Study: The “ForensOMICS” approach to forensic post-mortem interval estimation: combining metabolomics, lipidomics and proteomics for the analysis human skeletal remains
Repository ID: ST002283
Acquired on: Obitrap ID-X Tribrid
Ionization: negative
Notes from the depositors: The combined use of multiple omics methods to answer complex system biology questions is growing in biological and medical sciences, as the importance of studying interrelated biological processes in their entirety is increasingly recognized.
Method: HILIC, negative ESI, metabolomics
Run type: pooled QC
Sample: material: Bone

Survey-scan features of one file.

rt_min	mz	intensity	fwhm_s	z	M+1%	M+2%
11.30	903.598	5.0e4	18	-	-	-
11.31	508.348	8.3e4	39	-	-	-
11.31	820.737	6.0e4	4	1	67	27
11.32	481.329	2.2e5	39	-	-	-
11.32	846.752	1.4e5	6	1	73	-
11.32	822.611	9.5e4	47	-	-	-
11.32	945.644	7.8e4	9	1	56	-
11.32	836.723	6.1e4	5	1	65	-
11.32	799.592	5.2e4	21	-	-	-
11.32	1119.882	4.5e4	19	-	-	-
11.33	559.344	1.7e5	86	-	-	-
11.33	844.631	8.6e4	20	-	-	-
11.33	517.298	7.7e4	5	-	-	-
11.33	920.599	4.9e4	20	1	47	-
11.36	798.592	1.3e5	40	-	-	-
11.36	823.616	7.6e4	43	-	-	-
11.36	827.584	7.5e4	23	-	-	-
11.36	801.659	8.7e4	6	1	60	18
11.38	782.721	5.7e4	6	1	57	-
11.45	750.695	4.7e4	5	1	54	-
11.48	508.874	1.3e5	91	-	-	-
11.48	726.384	5.0e4	49	-	-	-
11.48	438.872	4.4e4	71	-	-	-
11.53	846.752	5.1e4	5	1	67	-
11.54	822.752	1.1e5	5	1	63	16
11.54	815.674	7.2e4	6	-	-	-
11.56	848.767	2.1e5	6	1	56	16
11.60	430.926	4.5e4	85	-	-	-
11.61	752.711	4.9e4	6	1	64	-
11.62	796.737	7.2e4	6	1	49	-
11.63	634.820	5.0e4	62	-	-	-
11.65	514.891	2.4e5	89	-	-	-
11.65	520.908	1.2e5	82	-	-	-
11.65	588.895	7.8e4	82	-	-	-
11.67	644.849	9.2e4	81	-	-	-
11.67	494.834	4.3e4	62	-	-	-
11.68	572.849	1.0e5	67	-	-	-
11.68	712.836	6.6e4	64	-	-	-
11.70	442.892	1.2e5	73	-	-	-
11.70	483.326	7.8e4	18	-	-	-
11.70	646.853	4.6e4	60	-	-	-
11.70	684.338	4.4e4	22	-	-	-
11.73	867.631	2.5e5	18	-	-	-
11.73	869.630	1.7e5	15	-	-	-
11.73	911.677	9.0e4	14	1	62	-
11.73	702.807	5.4e4	18	-	-	-
11.74	910.680	9.0e4	13	-	-	-
11.74	895.652	4.9e4	13	-	-	-
11.75	368.245	1.3e5	66	-	-	-
11.75	370.242	5.2e4	18	-	-	-
11.75	498.845	5.0e4	60	-	-	-
11.76	868.633	1.6e5	18	-	-	-
11.76	945.644	7.8e4	16	1	80	-
11.76	482.331	7.4e4	15	-	-	-
11.76	708.824	5.5e4	58	-	-	-
11.76	566.832	5.3e4	63	-	-	-
11.76	987.694	4.7e4	12	1	61	-
11.76	562.820	4.5e4	44	-	-	-
11.77	894.649	6.5e4	14	-	-	-
11.77	978.761	5.3e4	13	1	82	62
11.77	1045.701	4.7e4	13	-	-	-
11.78	909.677	1.3e5	15	-	-	-
11.78	848.767	6.1e4	6	1	59	-
11.79	870.631	9.7e4	14	1	39	-
11.80	439.282	8.1e4	15	-	-	-
11.80	977.758	7.7e4	13	-	-	-
11.80	852.603	4.4e4	10	1	55	-
11.81	504.863	1.1e5	70	-	-	-
11.81	825.584	1.1e5	16	1	62	-
11.81	650.866	1.1e5	69	-	-	-
11.81	640.837	8.2e4	61	-	-	-
11.81	578.866	6.8e4	66	-	-	-
11.81	506.860	5.0e4	56	-	-	-
11.82	582.878	1.7e5	82	-	-	-
11.82	394.261	8.5e4	69	-	-	-
11.82	718.853	6.7e4	63	1	18	-
11.83	369.239	2.1e5	66	-	-	-
11.83	411.268	4.9e4	18	-	-	-
11.84	510.879	8.7e4	67	-	-	-
12.10	384.933	2.0e5	161	-	-	-
12.11	436.875	1.2e5	20	-	-	-
12.13	644.848	9.7e4	18	-	-	-
12.15	826.586	6.8e4	15	-	-	-
12.15	712.836	6.8e4	16	1	21	-
12.15	412.121	6.6e4	22	-	-	-
12.15	560.347	6.1e4	17	-	-	-
12.16	500.849	4.6e4	17	-	-	-
12.17	504.862	1.2e5	18	-	-	-
12.17	442.892	1.2e5	19	-	-	-
12.17	498.845	5.1e4	19	-	-	-
12.17	370.885	5.0e4	62	-	-	-
12.18	582.878	1.6e5	18	-	-	-
12.18	520.908	1.3e5	19	1	11	-
12.20	368.888	1.3e5	23	-	-	-
12.20	894.649	5.5e4	14	-	-	-
12.21	650.865	9.7e4	17	-	-	-
12.21	578.866	6.8e4	17	-	-	-
12.21	718.853	5.8e4	16	-	-	-
12.21	494.834	5.0e4	18	-	-	-
12.21	874.612	5.0e4	14	-	-	-
12.21	702.807	4.8e4	16	-	-	-
12.21	562.821	4.6e4	17	-	-	-
12.23	559.344	1.5e5	18	-	-	-
12.23	530.368	5.8e4	17	-	-	-
12.24	869.630	1.5e5	15	1	57	-
12.24	795.592	1.0e5	14	1	75	59
12.24	938.628	9.9e4	111	-	-	-
12.24	510.879	9.2e4	18	-	-	-
12.24	482.331	6.8e4	15	-	-	-
12.24	873.607	6.5e4	14	-	-	-
12.24	708.824	5.7e4	16	-	-	-
12.25	867.631	2.3e5	14	-	-	-
12.25	825.584	1.0e5	15	-	-	-
12.25	588.895	8.5e4	18	1	12	-
12.25	945.645	7.4e4	14	-	-	-
12.25	847.667	6.0e4	29	-	-	-
12.25	646.853	5.1e4	16	-	-	-
12.25	726.384	5.1e4	16	1	47	-
12.27	508.347	8.0e4	15	-	-	-
12.27	827.583	6.4e4	14	1	52	24
12.27	648.368	5.9e4	14	-	-	-
12.28	481.329	1.9e5	15	-	-	-
12.28	868.633	1.7e5	14	-	-	-
12.28	368.245	1.3e5	16	-	-	-
12.28	909.677	1.2e5	14	1	70	72
12.28	483.326	8.4e4	14	1	33	-
12.28	566.832	5.7e4	17	-	-	-
12.28	946.648	5.6e4	13	-	-	-
12.29	394.261	8.2e4	16	-	-	-
12.29	439.282	7.7e4	14	-	-	-
12.29	753.545	6.8e4	14	1	60	53
12.29	977.757	6.6e4	12	1	82	66
12.29	634.820	5.1e4	17	-	-	-
12.30	369.239	2.1e5	16	1	20	-
12.30	576.861	1.2e5	18	-	-	-
12.30	374.905	1.1e5	20	-	-	-
12.30	640.837	7.4e4	16	-	-	-
12.31	452.921	1.8e5	118	-	-	-
12.31	572.849	9.9e4	18	-	-	-
12.31	656.883	4.8e4	16	-	-	-
12.31	776.811	4.5e4	15	-	-	-
12.42	359.261	4.4e4	14	-	-	-
12.51	1053.881	1.2e5	7	1	72	31
12.51	452.921	2.0e5	21	-	-	-
12.54	576.861	1.2e5	19	1	12	-
12.56	634.820	5.3e4	18	-	-	-
12.60	426.846	4.3e4	19	-	-	-
12.63	368.081	6.3e4	20	-	-	-
12.63	438.872	4.7e4	19	-	-	-
12.63	562.821	4.5e4	18	-	-	-
12.64	644.848	8.9e4	18	-	-	-
12.64	718.853	6.9e4	16	-	-	-
12.65	442.892	1.2e5	19	-	-	-
12.65	566.832	5.4e4	18	-	-	-
12.66	412.121	6.1e4	21	-	-	-
12.66	370.885	5.1e4	20	-	-	-
12.67	508.874	1.3e5	20	-	-	-
12.67	646.853	5.5e4	17	-	-	-
12.67	506.860	5.1e4	18	-	-	-
12.68	588.895	8.5e4	19	1	15	-
12.68	411.268	5.2e4	16	1	34	-
12.68	702.807	4.6e4	16	-	-	-
12.69	753.545	6.8e4	15	-	-	-
12.69	939.627	5.7e4	22	-	-	-
12.69	954.648	4.7e4	18	-	-	-
12.70	559.344	1.5e5	19	1	48	15
12.70	517.298	6.5e4	19	1	36	-
12.70	648.368	6.2e4	16	1	47	-
12.70	831.560	5.2e4	7	1	54	-
12.70	755.543	4.7e4	9	1	52	-
12.70	726.384	4.5e4	18	-	-	-
12.71	869.630	1.9e5	15	-	-	-
12.71	650.866	1.1e5	17	-	-	-
12.71	374.905	1.1e5	20	-	-	-
12.71	708.824	6.4e4	17	-	-	-
12.71	871.631	5.3e4	8	-	-	-
12.71	498.845	5.2e4	19	-	-	-
12.72	514.891	2.3e5	20	-	-	-
12.72	481.329	2.1e5	16	-	-	-
12.72	504.862	1.4e5	19	-	-	-
12.72	520.908	1.2e5	20	1	13	-
12.72	945.646	1.1e5	8	1	74	32
12.72	572.849	1.1e5	18	-	-	-
12.72	439.282	8.9e4	10	1	28	39
12.72	640.837	8.3e4	17	-	-	-
12.72	578.866	8.0e4	17	-	-	-
12.72	894.649	7.3e4	13	1	78	43
12.72	530.368	5.7e4	19	1	46	-
12.72	500.849	4.8e4	17	-	-	-
12.72	656.883	4.6e4	17	-	-	-
12.72	936.697	4.4e4	8	1	85	-
12.73	582.878	1.6e5	19	-	-	-
12.73	394.261	9.1e4	16	1	24	-
12.73	568.836	4.7e4	17	-	-	-
12.74	369.239	2.1e5	17	1	21	-
12.74	909.677	1.7e5	12	1	68	71
12.74	795.592	1.0e5	9	1	66	57
12.74	977.758	8.9e4	9	1	88	60
12.74	483.326	8.2e4	16	-	-	-
12.74	508.347	8.1e4	17	-	-	-
